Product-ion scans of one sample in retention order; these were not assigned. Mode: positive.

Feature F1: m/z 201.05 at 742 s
57.071 14; 67.056 9; 69.071 6; 72.881 7; 74.062 7; 75.028 6; 80.051 12; 81.066 7; 81.071 15; 88.077 15; 89.977 7; 95.087 7; 108.046 100; 175.035 15

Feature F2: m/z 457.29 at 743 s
72.882 8; 130.067 11; 159.094 14; 183.094 14; 184.103 11; 185.110 36; 197.111 9; 198.117 29; 299.047 9; 381.110 9; 385.204 100; 386.209 10; 428.158 8; 455.501 11

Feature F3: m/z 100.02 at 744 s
53.040 4; 55.056 76; 56.966 23; 58.030 4; 58.067 26; 59.051 8; 59.062 5; 69.035 16; 71.051 15; 72.880 4; 79.056 4; 81.072 17; 83.051 6; 83.087 100

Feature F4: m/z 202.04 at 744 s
55.056 11; 69.071 9; 80.051 15; 81.072 8; 84.961 10; 96.939 8; 101.951 8; 108.046 100; 109.103 10; 115.041 8; 133.051 9; 137.966 8; 157.051 8; 175.034 60

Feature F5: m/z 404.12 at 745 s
74.098 7; 88.023 8; 89.978 6; 97.030 6; 149.047 100; 150.047 33; 151.026 47; 151.044 24; 167.058 8; 329.084 17; 344.107 8; 360.241 30; 361.244 43; 372.101 33

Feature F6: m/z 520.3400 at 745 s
70.067 10; 73.030 69; 73.048 15; 74.098 15; 75.028 9; 84.082 8; 87.046 29; 89.061 100; 95.087 7; 133.088 33; 149.047 14; 161.059 7; 176.925 7; 200.251 9

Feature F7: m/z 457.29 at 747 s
72.880 6; 80.931 6; 80.936 6; 113.876 8; 144.084 8; 159.094 13; 168.083 9; 181.091 8; 183.094 11; 184.102 8; 185.110 34; 197.110 10; 385.205 100; 386.210 9

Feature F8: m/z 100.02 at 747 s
53.040 6; 55.056 86; 56.966 10; 58.030 5; 58.067 28; 59.051 8; 59.062 8; 69.035 28; 71.051 7; 79.056 3; 81.072 17; 83.051 7; 83.087 100; 89.977 4

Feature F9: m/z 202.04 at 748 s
53.992 6; 55.056 8; 67.056 9; 68.999 8; 79.056 7; 80.051 28; 108.046 100; 113.873 11; 126.021 7; 157.051 11; 175.035 56

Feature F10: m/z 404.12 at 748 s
74.098 10; 88.023 9; 149.047 100; 150.047 32; 151.026 56; 151.044 20; 152.026 9; 167.058 18; 183.057 6; 329.083 19; 360.241 47; 361.244 49; 362.240 19; 372.101 29

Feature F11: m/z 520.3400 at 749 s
70.067 10; 72.882 6; 73.030 100; 74.098 15; 75.028 10; 81.024 5; 87.046 23; 89.061 65; 111.851 6; 128.884 5; 133.088 30; 224.203 6; 256.798 6; 281.054 10

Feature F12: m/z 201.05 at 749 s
67.056 8; 67.936 7; 72.035 7; 80.051 13; 88.078 33; 89.976 11; 93.059 9; 95.087 13; 98.986 8; 102.093 12; 108.046 100; 113.877 8; 137.966 13

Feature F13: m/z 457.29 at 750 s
159.094 13; 168.082 10; 170.099 6; 184.101 7; 185.110 32; 197.109 9; 198.117 11; 198.180 7; 203.072 6; 309.141 7; 385.205 100; 386.433 6; 416.331 6; 455.499 6

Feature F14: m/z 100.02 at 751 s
53.040 6; 55.056 89; 56.966 17; 58.030 4; 58.067 30; 59.051 9; 59.062 8; 69.035 27; 71.051 6; 79.056 5; 81.072 17; 83.051 6; 83.087 100; 93.059 8

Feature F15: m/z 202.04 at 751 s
55.056 10; 80.051 32; 93.059 7; 108.046 100; 114.950 8; 115.041 8; 137.967 7; 172.869 7; 175.035 47

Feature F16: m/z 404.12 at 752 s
88.023 7; 149.047 100; 150.046 27; 151.026 60; 151.044 16; 152.026 12; 153.023 7; 156.046 6; 167.058 8; 169.037 7; 329.083 8; 360.240 28; 361.244 26; 372.098 26

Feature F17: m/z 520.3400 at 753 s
73.030 100; 74.098 5; 75.028 5; 84.082 5; 87.046 30; 89.061 90; 118.919 6; 133.088 29; 149.047 8; 193.782 5; 261.183 5; 289.130 6; 390.792 6; 477.904 6

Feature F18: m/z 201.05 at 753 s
55.056 5; 57.071 11; 67.056 7; 69.072 6; 72.881 5; 74.062 6; 80.051 25; 88.077 22; 95.087 7; 102.093 9; 108.046 100; 116.108 5; 137.966 9; 175.035 25

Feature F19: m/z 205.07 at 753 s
57.071 26; 65.040 5; 72.880 5; 85.030 5; 89.976 6; 113.876 7; 121.030 21; 149.025 100; 154.052 6; 189.152 7

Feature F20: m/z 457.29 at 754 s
72.883 8; 159.093 8; 168.083 12; 183.094 14; 185.111 28; 197.109 10; 197.208 8; 198.117 10; 235.025 7; 385.206 100; 386.211 27; 397.194 7; 402.886 7; 455.502 10

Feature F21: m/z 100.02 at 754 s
53.040 6; 55.056 100; 58.030 7; 58.067 18; 69.035 19; 71.051 12; 81.071 8; 83.087 97; 89.974 7

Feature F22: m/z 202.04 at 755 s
55.056 9; 67.056 7; 68.999 5; 69.071 5; 72.882 6; 80.051 9; 80.963 4; 95.087 6; 108.046 100; 109.049 5; 115.041 6; 143.061 6; 157.051 8; 175.034 49

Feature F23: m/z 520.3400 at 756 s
73.030 100; 73.048 14; 73.067 3; 75.028 4; 84.083 4; 86.103 3; 87.046 34; 89.061 86; 89.975 4; 90.065 4; 113.874 5; 117.093 4; 133.088 32; 149.046 6

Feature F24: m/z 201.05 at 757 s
80.051 14; 88.077 7; 90.049 7; 108.046 100; 113.874 8; 129.074 7; 137.966 15; 142.030 7; 159.948 10; 175.035 11

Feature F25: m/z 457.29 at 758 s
72.881 7; 113.875 7; 159.094 24; 168.083 12; 183.094 22; 184.102 8; 185.109 11; 197.110 7; 198.117 9; 220.200 6; 295.124 7; 385.206 100; 413.935 6; 437.700 8

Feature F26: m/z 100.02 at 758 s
55.056 66; 58.067 33; 59.051 16; 69.035 23; 81.072 16; 83.087 100; 86.927 9

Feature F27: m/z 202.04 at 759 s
55.056 15; 67.056 13; 68.999 7; 69.071 7; 80.051 25; 81.071 15; 93.059 7; 93.071 5; 95.087 6; 108.046 100; 115.040 5; 133.051 13; 157.052 13; 175.035 45

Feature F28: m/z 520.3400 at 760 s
70.067 3; 73.030 100; 73.066 3; 84.082 3; 87.046 28; 89.061 72; 111.004 3; 133.088 25; 149.046 3; 152.902 3; 177.115 4; 217.263 3; 301.093 3; 493.459 4

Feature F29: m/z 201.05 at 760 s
57.071 15; 67.056 6; 69.071 6; 74.062 5; 80.051 7; 81.071 6; 88.077 19; 95.088 6; 102.093 8; 108.046 100; 109.103 6; 137.966 8; 159.948 5; 175.035 9

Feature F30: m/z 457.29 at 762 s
89.977 5; 108.915 5; 130.067 5; 159.094 18; 168.083 6; 173.905 5; 183.094 18; 184.102 5; 185.110 23; 197.110 19; 343.909 5; 356.296 5; 385.205 100; 386.209 20

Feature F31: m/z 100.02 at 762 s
53.040 6; 55.056 68; 56.966 17; 58.067 10; 59.051 5; 59.062 7; 69.035 9; 71.051 5; 75.068 4; 81.071 9; 83.051 7; 83.087 100; 89.974 6; 93.059 5

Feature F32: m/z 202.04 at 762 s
55.056 7; 67.056 9; 80.051 21; 81.072 6; 84.961 5; 94.067 6; 95.087 6; 108.046 100; 109.050 7; 115.040 8; 137.965 5; 156.082 5; 157.052 9; 175.035 50

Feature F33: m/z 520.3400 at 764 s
72.880 4; 73.030 100; 73.048 14; 73.066 3; 74.098 4; 87.046 22; 89.061 62; 89.977 4; 100.940 3; 113.879 4; 133.088 16; 205.941 4; 401.896 4; 477.676 4

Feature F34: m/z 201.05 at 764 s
55.056 6; 57.071 9; 67.056 6; 80.051 26; 81.072 7; 88.077 25; 89.976 7; 93.059 6; 96.939 6; 102.093 9; 108.046 100; 175.035 10; 184.078 7

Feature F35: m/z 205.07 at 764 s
57.071 17; 64.904 4; 65.040 6; 72.880 5; 85.030 6; 95.051 5; 95.088 4; 113.877 7; 121.030 11; 149.025 100; 177.807 5

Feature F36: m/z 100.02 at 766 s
55.056 100; 58.067 26; 59.051 10; 69.035 13; 72.880 7; 81.072 8; 83.051 9; 83.087 79

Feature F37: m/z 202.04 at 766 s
55.056 13; 60.943 9; 67.056 11; 76.056 11; 80.051 20; 83.087 10; 96.914 10; 108.046 100; 113.872 16; 175.035 47

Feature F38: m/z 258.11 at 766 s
67.056 22; 76.041 38; 81.072 20; 86.098 20; 89.977 12; 91.056 13; 93.072 15; 95.087 45; 97.066 14; 104.109 100; 125.002 14; 213.058 11; 240.199 41; 258.112 16

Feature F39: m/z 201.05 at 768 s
52.900 3; 57.071 6; 67.056 4; 80.051 12; 81.072 9; 88.078 9; 95.087 7; 98.986 6; 108.046 100; 125.078 5; 127.042 5; 137.966 7; 139.997 5; 175.035 11

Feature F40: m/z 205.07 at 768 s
57.071 18; 60.046 2; 65.040 4; 85.030 9; 89.977 3; 96.939 2; 103.972 2; 121.030 12; 129.906 2; 149.025 100; 150.028 4

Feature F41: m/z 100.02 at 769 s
55.056 100; 56.051 7; 58.067 20; 59.051 10; 59.061 8; 71.051 9; 80.941 10; 81.071 20; 83.051 8; 83.087 89

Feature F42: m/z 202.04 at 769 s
72.879 15; 80.051 11; 81.072 12; 88.877 12; 108.046 100; 109.049 15; 130.019 11; 175.034 22; 184.883 13

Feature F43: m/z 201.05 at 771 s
57.071 7; 69.071 7; 70.075 4; 80.051 25; 81.072 10; 88.078 21; 89.979 5; 108.046 100; 127.041 6; 175.035 22; 182.965 5

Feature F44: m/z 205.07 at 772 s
57.071 19; 57.909 3; 65.040 4; 85.030 16; 89.977 5; 121.030 17; 138.954 4; 149.025 100; 150.028 5

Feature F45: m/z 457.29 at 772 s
89.977 7; 159.094 20; 168.084 11; 183.094 8; 185.110 26; 197.110 9; 198.117 12; 293.110 7; 295.127 8; 309.143 7; 313.791 6; 385.205 100; 386.212 7; 450.244 6

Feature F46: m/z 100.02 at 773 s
55.056 100; 56.966 8; 58.030 5; 58.067 29; 58.991 6; 59.051 11; 59.062 11; 63.961 6; 69.035 11; 81.072 11; 83.087 99; 89.974 8

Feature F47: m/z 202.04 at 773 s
55.055 11; 67.056 13; 80.051 19; 81.071 14; 97.103 11; 98.986 8; 108.046 100; 109.049 9; 115.040 9; 125.098 11; 133.051 11; 137.966 6; 157.051 11; 175.034 42

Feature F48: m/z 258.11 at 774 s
57.071 16; 58.066 46; 67.056 15; 75.027 31; 76.041 69; 79.056 11; 81.071 30; 86.098 16; 91.056 12; 93.071 11; 95.087 17; 104.109 100; 213.058 12; 240.198 14

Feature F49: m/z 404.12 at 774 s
74.098 35; 149.047 100; 150.047 35; 151.026 59; 151.044 25; 167.057 8; 169.037 7; 172.041 9; 329.082 29; 344.107 18; 360.242 26; 361.243 27; 362.243 8; 372.101 60

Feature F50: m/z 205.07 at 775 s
57.071 10; 69.024 4; 69.041 4; 72.880 6; 72.884 4; 85.030 8; 95.907 5; 121.030 11; 149.025 100

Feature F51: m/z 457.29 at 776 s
107.102 6; 159.094 13; 168.083 10; 172.194 7; 185.109 31; 193.199 8; 241.954 8; 267.737 7; 285.728 8; 295.128 8; 303.676 9; 385.205 100; 386.209 14; 455.478 9

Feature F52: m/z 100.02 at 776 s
55.056 99; 58.067 29; 59.051 6; 59.062 7; 69.035 12; 71.051 9; 72.881 7; 81.071 9; 83.051 8; 83.087 100; 93.059 5

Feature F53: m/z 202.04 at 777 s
55.056 10; 60.068 5; 69.072 6; 72.883 8; 80.051 26; 81.072 14; 89.975 7; 89.980 6; 95.087 6; 97.103 8; 108.046 100; 115.040 8; 125.098 9; 175.035 40

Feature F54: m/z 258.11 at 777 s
57.071 19; 67.056 18; 69.072 9; 75.028 17; 76.041 43; 79.056 12; 81.072 15; 86.098 17; 95.087 18; 104.109 100; 113.876 11; 119.087 9; 190.231 9; 258.113 11

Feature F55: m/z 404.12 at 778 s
74.098 22; 113.875 8; 149.047 100; 150.047 33; 151.026 43; 151.044 8; 152.027 7; 156.045 8; 329.083 27; 344.108 13; 360.242 23; 361.244 25; 362.239 8; 372.100 55

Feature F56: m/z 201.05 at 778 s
55.055 7; 58.984 5; 81.072 12; 88.077 9; 89.976 7; 108.046 100; 109.103 9; 137.966 10; 175.035 11

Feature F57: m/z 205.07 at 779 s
57.071 14; 72.883 6; 113.876 8; 121.030 11; 149.025 100; 150.029 8

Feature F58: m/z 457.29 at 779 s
113.874 8; 159.094 10; 168.084 12; 185.110 39; 197.110 15; 198.117 18; 202.777 8; 311.211 9; 377.880 8; 385.204 100; 386.208 14; 427.318 8; 437.141 10; 455.497 12

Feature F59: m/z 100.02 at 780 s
55.056 78; 56.051 4; 58.067 28; 59.051 7; 59.062 7; 69.035 16; 71.051 4; 81.071 6; 83.051 8; 83.087 100; 93.059 6

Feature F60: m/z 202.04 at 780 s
50.970 12; 55.055 16; 72.882 16; 80.051 13; 89.976 19; 108.046 100; 113.880 21; 175.034 26

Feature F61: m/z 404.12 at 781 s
74.098 18; 134.062 8; 149.047 100; 150.048 21; 151.026 57; 151.044 19; 152.026 14; 172.041 14; 329.082 39; 344.106 19; 360.242 25; 361.244 30; 372.100 83; 373.102 8

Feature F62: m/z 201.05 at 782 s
57.071 14; 67.056 9; 72.878 7; 72.882 7; 80.051 11; 81.071 9; 83.087 7; 88.077 11; 102.093 9; 108.046 100; 109.103 10; 113.877 11; 175.035 15; 196.017 7

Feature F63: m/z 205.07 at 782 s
57.071 18; 65.040 4; 73.981 4; 81.035 5; 81.052 4; 85.030 6; 121.030 13; 149.025 100; 170.843 3

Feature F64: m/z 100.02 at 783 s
53.040 9; 55.056 87; 56.966 9; 58.030 8; 58.067 28; 59.051 12; 59.062 12; 69.035 18; 71.051 5; 81.059 3; 81.072 19; 83.051 11; 83.087 100; 93.059 9

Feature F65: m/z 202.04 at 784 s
55.056 10; 57.071 9; 67.056 11; 80.051 19; 81.072 10; 95.087 6; 97.103 5; 108.046 100; 109.050 5; 109.103 7; 113.876 5; 129.071 7; 157.051 7; 175.034 34

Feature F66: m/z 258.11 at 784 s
58.067 9; 72.882 7; 75.028 7; 76.041 34; 79.056 12; 81.010 6; 81.071 9; 83.087 8; 86.098 8; 89.975 7; 91.056 7; 95.087 11; 104.109 100; 107.087 7

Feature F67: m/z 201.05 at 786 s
57.071 11; 67.056 12; 74.972 6; 80.051 14; 81.072 9; 88.077 9; 94.066 7; 95.985 6; 108.046 100; 109.103 14; 113.876 12; 137.967 10; 175.035 12

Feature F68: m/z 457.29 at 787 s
89.976 6; 159.094 6; 168.083 19; 177.227 6; 183.094 8; 185.110 25; 197.110 7; 198.117 9; 218.744 5; 241.246 5; 326.166 6; 340.970 5; 385.206 100; 386.209 9

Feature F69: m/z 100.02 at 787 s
55.056 62; 58.067 17; 59.051 11; 59.062 9; 69.035 14; 81.035 9; 81.071 14; 83.087 100; 89.975 10

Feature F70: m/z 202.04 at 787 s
55.056 6; 67.056 19; 69.071 6; 80.051 22; 81.071 7; 95.087 5; 97.103 7; 98.986 6; 108.046 100; 109.049 6; 109.103 7; 115.041 7; 125.097 6; 175.035 36

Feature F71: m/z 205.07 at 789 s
57.071 22; 81.000 4; 81.014 6; 85.030 5; 89.976 6; 121.030 11; 149.025 100

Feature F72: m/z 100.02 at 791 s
53.040 7; 55.056 87; 58.030 8; 58.066 38; 59.051 8; 59.062 10; 69.035 15; 83.050 6; 83.087 100

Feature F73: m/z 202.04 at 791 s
53.900 7; 67.056 10; 80.051 10; 83.087 10; 97.103 12; 108.046 100; 137.967 8; 161.042 9; 170.101 11; 175.034 48

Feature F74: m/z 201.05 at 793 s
51.005 5; 56.032 5; 67.056 11; 80.051 15; 104.965 7; 108.046 100; 113.878 8; 114.017 9; 175.035 28; 182.013 8

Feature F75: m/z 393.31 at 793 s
57.071 20; 209.130 9; 275.178 3; 292.205 2; 293.189 6; 302.189 10; 376.262 100; 377.263 11

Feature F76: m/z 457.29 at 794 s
72.880 5; 159.093 7; 168.084 9; 170.813 5; 183.095 9; 185.110 31; 198.118 8; 295.126 9; 309.143 8; 336.759 6; 358.770 6; 373.223 7; 385.205 100; 440.448 6

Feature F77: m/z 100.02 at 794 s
53.040 7; 55.056 92; 58.030 5; 58.067 26; 59.051 16; 59.062 13; 69.035 22; 71.051 3; 79.056 6; 81.071 13; 83.051 6; 83.087 100; 89.976 3; 93.059 13

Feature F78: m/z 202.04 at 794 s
67.056 5; 80.051 17; 81.071 6; 89.976 7; 92.093 5; 93.059 5; 95.087 5; 98.986 6; 108.046 100; 109.049 6; 115.041 5; 119.087 5; 157.051 7; 175.034 32

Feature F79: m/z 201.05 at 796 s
57.071 7; 66.908 5; 74.062 5; 80.051 19; 81.072 9; 88.077 9; 89.927 5; 91.056 5; 94.066 5; 102.093 7; 108.046 100; 145.068 5; 175.035 21; 186.863 6

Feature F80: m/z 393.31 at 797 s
57.071 25; 125.072 2; 126.057 6; 209.131 10; 275.179 7; 292.203 7; 293.190 9; 302.189 14; 376.262 100; 377.265 14

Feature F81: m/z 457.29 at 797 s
72.880 7; 74.910 5; 159.094 28; 168.083 15; 183.093 16; 184.102 8; 185.110 46; 197.110 12; 198.117 10; 295.127 7; 309.143 9; 385.205 100; 414.326 8

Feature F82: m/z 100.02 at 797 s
55.056 66; 56.966 10; 58.067 17; 59.062 11; 69.035 12; 72.879 11; 81.059 9; 81.072 8; 83.051 11; 83.087 100

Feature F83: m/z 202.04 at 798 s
80.051 26; 81.071 7; 98.986 6; 108.046 100; 113.875 7; 130.122 7; 133.052 11; 140.835 6; 175.035 39; 185.813 6

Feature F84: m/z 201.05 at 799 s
67.056 5; 72.880 6; 80.051 25; 88.077 7; 108.046 100; 113.874 5; 137.966 8; 148.970 6; 175.035 10

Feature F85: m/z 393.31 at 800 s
57.071 21; 79.985 3; 113.871 5; 125.832 3; 209.131 7; 222.233 4; 293.189 6; 302.189 7; 376.262 100; 377.268 17

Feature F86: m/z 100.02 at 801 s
53.040 4; 55.056 80; 56.966 4; 58.067 28; 59.051 14; 59.062 16; 69.035 20; 71.051 10; 79.056 5; 81.059 5; 81.071 13; 83.051 5; 83.087 100; 93.059 10

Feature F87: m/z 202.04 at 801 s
53.940 5; 80.051 16; 80.928 5; 81.072 8; 89.976 7; 95.087 7; 108.046 100; 113.877 6; 175.035 37

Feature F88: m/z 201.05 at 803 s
69.072 7; 80.051 16; 108.046 100; 113.875 10; 116.019 7; 130.978 8; 145.841 8; 173.939 8

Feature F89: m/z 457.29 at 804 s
130.067 9; 159.093 10; 168.083 9; 183.094 10; 184.102 6; 185.110 28; 197.111 18; 198.118 10; 201.105 6; 286.185 6; 309.141 6; 385.205 100; 386.211 23; 404.262 5

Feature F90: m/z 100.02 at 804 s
55.056 90; 58.067 29; 59.051 11; 59.062 15; 69.035 22; 80.977 8; 83.051 7; 83.087 100; 89.972 6; 93.059 7

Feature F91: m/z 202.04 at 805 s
80.051 12; 103.873 7; 108.046 100; 113.874 7; 128.064 10; 133.052 9; 157.052 8; 175.035 39; 179.963 7; 190.139 9

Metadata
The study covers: Bacteria, Fungi
Acquired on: Q Exactive Plus
Material: building material coupon swab
Setting: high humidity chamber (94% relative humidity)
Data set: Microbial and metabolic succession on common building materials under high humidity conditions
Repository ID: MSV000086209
